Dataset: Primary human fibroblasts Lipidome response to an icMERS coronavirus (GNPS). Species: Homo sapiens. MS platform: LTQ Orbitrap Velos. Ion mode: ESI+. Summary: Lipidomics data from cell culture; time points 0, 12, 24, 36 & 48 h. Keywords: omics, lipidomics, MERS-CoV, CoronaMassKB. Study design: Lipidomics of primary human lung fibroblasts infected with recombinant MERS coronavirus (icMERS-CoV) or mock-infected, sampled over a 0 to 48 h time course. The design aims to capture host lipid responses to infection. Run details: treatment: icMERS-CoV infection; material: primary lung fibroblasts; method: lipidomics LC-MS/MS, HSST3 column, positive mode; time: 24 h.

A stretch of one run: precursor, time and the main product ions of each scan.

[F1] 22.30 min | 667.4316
TOP (above 50% of base peak): m/z 546.873 609.618 649.583 659.137
HIGH (20-50%): m/z 537.445 547.480 591.570 607.499 618.357 632.589 650.529
MID (5-20%): m/z 184.006 199.096 207.783 309.279 476.546 511.396 516.153 538.753 549.528 593.492 623.572 631.825 635.599 640.801 647.498 651.459 652.526

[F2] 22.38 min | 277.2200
TOP (above 50% of base peak): m/z 175.115
HIGH (20-50%): m/z 259.267
MID (5-20%): m/z 111.120 135.069 149.106 151.118 163.125 203.121
LOW (below 5%): m/z 123.119 137.170 161.124 165.195 175.806 177.226 179.226 191.165 193.222 221.152

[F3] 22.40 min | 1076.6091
TOP (above 50% of base peak): m/z 283.264
HIGH (20-50%): m/z 103.039
MID (5-20%): m/z 377.858
LOW (below 5%): m/z 118.947 193.142 301.912 348.083 356.041 438.029 768.419 803.342 856.693

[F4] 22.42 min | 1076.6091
TOP (above 50% of base peak): m/z 283.337 1059.808
HIGH (20-50%): m/z 1044.719
MID (5-20%): m/z 367.109 581.392 582.539 644.794 659.820 693.738 734.380 771.976 802.435 834.307 877.526 904.825 906.738 918.837 972.698 975.363 989.488 991.842 1002.300 1032.309 1033.909 1036.280 1047.021 1048.410 1058.427

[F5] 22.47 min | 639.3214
TOP (above 50% of base peak): m/z 611.439
HIGH (20-50%): m/z 583.359
MID (5-20%): m/z 369.213 621.394
LOW (below 5%): m/z 433.236 527.312 583.993 612.392

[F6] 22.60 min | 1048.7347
TOP (above 50% of base peak): m/z 1031.796
HIGH (20-50%): m/z 309.272
MID (5-20%): m/z 353.296 441.377
LOW (below 5%): m/z 335.324 351.271 397.330 485.404 529.349 573.448 617.458 661.467 705.642 723.686 899.816 943.734 987.895 1030.326 1032.687

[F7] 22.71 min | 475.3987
TOP (above 50% of base peak): m/z 363.329
HIGH (20-50%): m/z 321.332 460.423
MID (5-20%): m/z 403.425 419.275 457.441
LOW (below 5%): m/z 209.122 348.326 364.243 401.419 402.401 404.419 458.369 461.437

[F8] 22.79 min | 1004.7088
TOP (above 50% of base peak): m/z 309.268 987.782
MID (5-20%): m/z 353.290 441.299 986.777
LOW (below 5%): m/z 265.171 291.321 309.896 335.335 397.319 485.334 529.441 573.550 661.590 679.550 705.566 899.766 943.687 988.579

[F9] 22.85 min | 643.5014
TOP (above 50% of base peak): m/z 531.463 557.536
HIGH (20-50%): m/z 490.496 587.545 613.608
MID (5-20%): m/z 378.326 445.399 475.406 501.563 625.578
LOW (below 5%): m/z 444.482 458.537 488.460 489.520 491.348 513.414 516.525 556.746 558.445 570.652 585.589 615.693 626.562

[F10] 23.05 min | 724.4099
TOP (above 50% of base peak): m/z 706.564
HIGH (20-50%): m/z 637.459 705.572 707.568 715.433
MID (5-20%): m/z 184.078 328.947 448.437 452.483 477.474 540.694 604.036 619.801 623.510 625.733 630.682 638.531 639.497 661.974 663.735 664.447 665.577 666.493 675.573 677.472 689.799 690.585 692.620

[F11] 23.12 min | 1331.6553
TOP (above 50% of base peak): m/z 689.725 692.968 694.580 810.585 845.866 877.671 971.869 976.445 1013.053 1199.873 1202.146 1230.951 1272.966 1315.060
HIGH (20-50%): m/z 268.900 328.358 416.366 533.878 623.581 792.382 829.202 876.298 1028.533 1090.587 1125.367 1246.800 1274.445 1311.459

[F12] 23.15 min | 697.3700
TOP (above 50% of base peak): m/z 581.243
HIGH (20-50%): m/z 525.181 637.304
MID (5-20%): m/z 393.086 659.285
LOW (below 5%): m/z 112.913 218.166 455.009 469.127 519.552 570.320 598.626 638.316 671.560

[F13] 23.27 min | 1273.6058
TOP (above 50% of base peak): m/z 637.425
HIGH (20-50%): m/z 581.394
MID (5-20%): m/z 525.303
LOW (below 5%): m/z 469.289 638.483 1257.095

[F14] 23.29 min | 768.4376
TOP (above 50% of base peak): m/z 627.618 750.456 751.560
HIGH (20-50%): m/z 637.489 659.399 709.649 710.654 732.629 733.627 736.261 739.613
MID (5-20%): m/z 429.279 518.435 583.584 638.552 639.397 643.588 650.377 656.304 660.412 666.515 687.639 688.964 707.091 712.036 715.587 752.603 758.464

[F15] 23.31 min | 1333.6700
TOP (above 50% of base peak): m/z 1096.350 1117.633 1149.803 1219.042 1260.060 1297.143 1330.763
HIGH (20-50%): m/z 346.009 436.756 699.840 705.850 878.972 922.793 973.811 982.349 987.672 1042.890 1164.896 1189.603 1236.438 1274.177 1279.947 1288.408 1301.964 1313.213 1316.940 1318.196 1325.786

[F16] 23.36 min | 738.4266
TOP (above 50% of base peak): m/z 637.444 720.330 721.411
HIGH (20-50%): m/z 283.329 706.563
MID (5-20%): m/z 227.248 531.386 550.356 608.397 622.574 640.015 644.741 659.457 662.698 664.299 678.599 681.195 682.267 689.892 693.130 693.898 697.269 702.660 708.767 711.144 712.134 716.598 722.487

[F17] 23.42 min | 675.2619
TOP (above 50% of base peak): m/z 184.155 656.776 657.582 658.598 666.336
HIGH (20-50%): m/z 562.617 563.625 587.538 639.740 643.539
MID (5-20%): m/z 309.291 371.447 392.686 451.471 524.250 545.557 546.458 552.413 561.564 584.682 589.433 602.155 614.852 615.768 640.647 645.833 651.441 666.947

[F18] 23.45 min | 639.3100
TOP (above 50% of base peak): m/z 583.249
HIGH (20-50%): m/z 527.186 582.246
MID (5-20%): m/z 394.090 395.092 526.184 639.312
LOW (below 5%): m/z 337.024 338.027 339.029 393.086 470.121 471.124 525.173 581.257

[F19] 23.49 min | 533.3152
TOP (above 50% of base peak): m/z 420.365 515.568
HIGH (20-50%): m/z 419.364 421.446 473.519 475.541 524.913
MID (5-20%): m/z 265.245 309.376 377.404 378.347 383.012 457.490 459.399 460.470 476.691 483.486 487.534 497.513 514.729 516.468 518.541
LOW (below 5%): m/z 313.348 448.495 489.138 498.403 501.470 522.451

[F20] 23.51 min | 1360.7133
TOP (above 50% of base peak): m/z 325.980 848.892 895.333 1125.163 1275.952 1304.996 1310.125 1329.344 1342.182
HIGH (20-50%): m/z 480.021 571.357 762.776 808.563 820.476 994.820 1025.318 1044.579 1054.722 1068.057 1192.211 1233.592 1278.364 1297.025 1297.917 1299.926 1325.512 1341.021 1342.833

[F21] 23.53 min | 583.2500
TOP (above 50% of base peak): m/z 526.308
HIGH (20-50%): m/z 525.558 527.203
LOW (below 5%): m/z 470.241

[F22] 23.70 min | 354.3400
TOP (above 50% of base peak): m/z 337.304
HIGH (20-50%): m/z 319.305 326.321 336.339
MID (5-20%): m/z 109.089 123.060 151.125 152.118 165.181 193.151 194.120 318.337
LOW (below 5%): m/z 97.065 111.098 124.041 125.064 137.045 138.055 166.139 191.206 192.227 208.202 211.171 281.227 294.283 301.281 310.376 312.314

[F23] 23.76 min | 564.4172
TOP (above 50% of base peak): m/z 480.423
HIGH (20-50%): m/z 508.410
MID (5-20%): m/z 481.341 546.480
LOW (below 5%): m/z 424.365 462.446 509.393 547.432

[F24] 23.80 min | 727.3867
TOP (above 50% of base peak): m/z 669.438
MID (5-20%): m/z 667.631 668.795 709.583
LOW (below 5%): m/z 295.239 369.304 370.297 393.185 415.309 546.790 599.843 613.407 614.565 628.694 629.609 651.644 653.563 666.502 670.529 677.842 678.673 683.341 691.350 693.823 695.454 708.725 710.643 712.107

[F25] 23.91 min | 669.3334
TOP (above 50% of base peak): m/z 181.026 313.120 369.183
HIGH (20-50%): m/z 557.207 613.270
MID (5-20%): m/z 189.031 227.047 241.063 245.094 283.110 501.144
LOW (below 5%): m/z 147.117 175.016 189.164 231.078 239.047 257.057 295.110 297.125 327.136 339.171 353.188 383.198 669.331

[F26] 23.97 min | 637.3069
TOP (above 50% of base peak): m/z 581.243
HIGH (20-50%): m/z 525.181
MID (5-20%): m/z 337.024 393.087 637.305
LOW (below 5%): m/z 147.117 239.047 295.109 469.118

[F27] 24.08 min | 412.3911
TOP (above 50% of base peak): m/z 394.413
HIGH (20-50%): m/z 395.396
MID (5-20%): m/z 273.147 286.256 352.397 356.321 367.392 370.221 377.362 404.197
LOW (below 5%): m/z 144.141 181.194 269.155 281.266 291.316 294.327 301.259 314.363 327.335 328.375 338.396 348.656 349.354 351.341 365.422 366.448 378.380 383.340

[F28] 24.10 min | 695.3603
TOP (above 50% of base peak): m/z 635.528 677.619 687.081
HIGH (20-50%): m/z 678.534
MID (5-20%): m/z 184.135 433.413 546.564 563.552 575.470 579.523 582.544 590.645 594.647 607.240 608.598 618.888 619.522 621.523 636.504 637.602 639.614 650.480 651.630 656.397 659.491 663.850 665.870 676.531

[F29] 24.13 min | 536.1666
TOP (above 50% of base peak): m/z 281.051 299.062
HIGH (20-50%): m/z 149.045 344.977 415.037
MID (5-20%): m/z 167.056 221.084 223.064 239.095 341.018 359.029
LOW (below 5%): m/z 133.086 147.066 184.074 225.043 297.082 326.966 355.070 503.108 504.453

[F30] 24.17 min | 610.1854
TOP (above 50% of base peak): m/z 355.070
HIGH (20-50%): m/z 221.084 285.010 299.062
MID (5-20%): m/z 149.045 167.055 239.095 281.051 400.985 415.037 418.996
LOW (below 5%): m/z 225.043 266.999 292.203 339.039 344.977 359.028 373.081 376.260 489.055

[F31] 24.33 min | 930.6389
TOP (above 50% of base peak): m/z 309.269
MID (5-20%): m/z 353.357 912.698 913.696
LOW (below 5%): m/z 235.104 291.363 310.147 397.416 441.414 674.495 780.325 843.661 845.593 846.696 869.894 870.784 871.735 895.222

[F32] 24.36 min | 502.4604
TOP (above 50% of base peak): m/z 390.425
HIGH (20-50%): m/z 363.402
MID (5-20%): m/z 140.114 389.472
LOW (below 5%): m/z 251.228 277.280 484.447 485.399

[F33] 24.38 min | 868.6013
TOP (above 50% of base peak): m/z 227.164 851.657
MID (5-20%): m/z 309.281 850.568
LOW (below 5%): m/z 199.154 227.902 243.089 303.227 347.241 359.427 431.409 475.377 487.438 519.349 531.432 542.391 605.592 613.613 625.596 661.757 681.568 683.712 725.530 781.563 783.789 807.612 809.694 833.707

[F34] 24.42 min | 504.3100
TOP (above 50% of base peak): m/z 391.425 443.352 461.375
HIGH (20-50%): m/z 364.407 390.434
MID (5-20%): m/z 363.416 392.412 486.411
LOW (below 5%): m/z 140.121 141.108 252.213 365.391 377.272 378.265 389.430 485.676 487.374

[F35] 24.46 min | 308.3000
TOP (above 50% of base peak): m/z 290.328
HIGH (20-50%): m/z 194.224 206.227
MID (5-20%): m/z 97.110 109.126 125.109 138.115 147.148 164.070 166.189 168.193 178.207 180.186 182.158 192.153 208.260 209.258 224.262 234.263 248.296 273.178 291.301
LOW (below 5%): m/z 123.105 133.121 139.171 189.168 207.174 252.291

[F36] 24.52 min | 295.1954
TOP (above 50% of base peak): m/z 277.316
MID (5-20%): m/z 97.122 109.120 111.132 123.078 125.164 165.162 179.225 221.261 239.215 259.274
LOW (below 5%): m/z 83.069 113.136 121.126 143.091 153.190 155.148 167.163 175.185 177.140 183.121 211.222 219.236 225.229 235.290 237.244 253.200 263.235

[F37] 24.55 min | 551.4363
TOP (above 50% of base peak): m/z 295.195 313.206
MID (5-20%): m/z 104.107 184.074 331.216
LOW (below 5%): m/z 105.111 185.077

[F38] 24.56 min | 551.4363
TOP (above 50% of base peak): m/z 295.202
MID (5-20%): m/z 533.461
LOW (below 5%): m/z 184.018 296.136 313.181 493.347 534.366

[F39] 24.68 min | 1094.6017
TOP (above 50% of base peak): m/z 493.291 777.507 909.653
HIGH (20-50%): m/z 625.508
MID (5-20%): m/z 341.238 1076.531
LOW (below 5%): m/z 569.410 666.442 765.626 776.096 778.524 838.633 839.813 846.764 853.691 935.294 966.107 993.573 996.714 1009.142 1016.682 1021.955 1033.478 1036.480 1046.525 1058.887 1061.748 1077.736

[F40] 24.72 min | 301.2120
TOP (above 50% of base peak): m/z 231.266 245.189 283.337
HIGH (20-50%): m/z 135.111 149.142 189.141 203.200 217.200 284.331
MID (5-20%): m/z 111.062 133.110 147.132 163.096 175.056 179.175 201.180 205.206 215.227 219.199 221.219 238.221 240.290 241.269 255.288 265.266 269.217 270.306 291.860

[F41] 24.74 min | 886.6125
TOP (above 50% of base peak): m/z 309.313
MID (5-20%): m/z 310.211 868.624 869.718
LOW (below 5%): m/z 235.187 323.402 335.393 397.406 439.526 441.512 566.632 584.909 585.527 602.553 608.641 630.146 701.720 736.423 750.983 774.791 799.699 801.331 825.434 827.741 828.602 837.661 851.602 859.512

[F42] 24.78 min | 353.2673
TOP (above 50% of base peak): m/z 353.271
HIGH (20-50%): m/z 151.065 317.320 335.312
MID (5-20%): m/z 109.056 111.128 123.068 125.082 137.105 165.125 179.112 191.130 193.195 233.214 247.188 275.280 293.281 309.316
LOW (below 5%): m/z 127.075 149.141 205.174 207.247 211.204 221.192 265.238 291.308 295.300 336.321

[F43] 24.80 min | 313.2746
TOP (above 50% of base peak): m/z 239.193 257.244
HIGH (20-50%): m/z 285.315
MID (5-20%): m/z 81.078 83.090 85.069 95.053 97.073 109.062 123.055 125.093 137.081 151.088 165.156 221.190 267.255 268.264 284.350 295.230
LOW (below 5%): m/z 69.070 103.083 139.107 200.165 201.183 254.246 255.238 281.227 294.258

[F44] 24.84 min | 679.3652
TOP (above 50% of base peak): m/z 184.073
MID (5-20%): m/z 133.086 185.077 309.278
LOW (below 5%): m/z 125.001 128.953 135.144 177.093 195.101 197.078 211.093 247.206 301.211 307.376 356.223 362.794 412.447 423.199 427.233 460.864 476.162 491.334 505.350 607.401 608.390 612.684 632.538

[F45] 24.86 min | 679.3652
TOP (above 50% of base peak): m/z 661.523 662.562
HIGH (20-50%): m/z 184.114 621.394
MID (5-20%): m/z 177.122 309.333 423.267 505.491 549.373 566.524 567.547 574.255 591.559 600.011 603.567 605.370 616.580 619.569 623.468 635.394 643.522 645.512 647.619 660.673 670.523
LOW (below 5%): m/z 185.021 461.415 521.467

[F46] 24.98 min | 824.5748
TOP (above 50% of base peak): m/z 227.196 807.647
HIGH (20-50%): m/z 171.093
MID (5-20%): m/z 309.311 487.476 806.683
LOW (below 5%): m/z 228.113 271.193 359.344 421.440 431.450 475.268 501.478 531.484 639.738 663.539 674.708 712.829 736.889 737.728 740.401 759.825 761.408 765.670 788.498 792.887 808.503 815.111

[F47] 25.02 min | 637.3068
TOP (above 50% of base peak): m/z 581.243
HIGH (20-50%): m/z 525.181
MID (5-20%): m/z 337.024 393.087 637.305
LOW (below 5%): m/z 147.117 239.047 295.110 469.118

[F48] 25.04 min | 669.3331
TOP (above 50% of base peak): m/z 369.183 613.270
HIGH (20-50%): m/z 557.207 669.332
MID (5-20%): m/z 181.026 301.157 313.120
LOW (below 5%): m/z 245.094 283.110 383.198 501.144 637.306

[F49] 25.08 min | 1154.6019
TOP (above 50% of base peak): m/z 599.689 743.862 876.807 941.614 946.707 948.447 1054.275 1067.875 1069.114 1107.756 1137.839 1145.971
HIGH (20-50%): m/z 724.118 752.621 806.853 824.438 870.624 898.957 900.968 913.619 950.367 981.040 996.795 1072.559 1098.804 1111.714 1120.960 1136.646

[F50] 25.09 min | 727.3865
TOP (above 50% of base peak): m/z 613.269 669.332
HIGH (20-50%): m/z 369.183
MID (5-20%): m/z 184.074 557.206
LOW (below 5%): m/z 106.898 109.103 118.123 133.160 181.027 197.079 202.080 222.125 243.806 301.157 313.117 321.286 334.065 355.180 427.193 501.157 533.408 543.500 629.880 630.234

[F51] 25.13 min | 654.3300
TOP (above 50% of base peak): m/z 637.486
HIGH (20-50%): m/z 542.527 636.791
MID (5-20%): m/z 283.260 310.316 486.501 501.481 582.592
LOW (below 5%): m/z 227.202 311.327 389.358 390.375 397.307 485.485 515.439 541.662 543.336 578.462 580.614 581.605 594.486 596.645 597.588 619.344 621.756 635.758 638.567 639.586
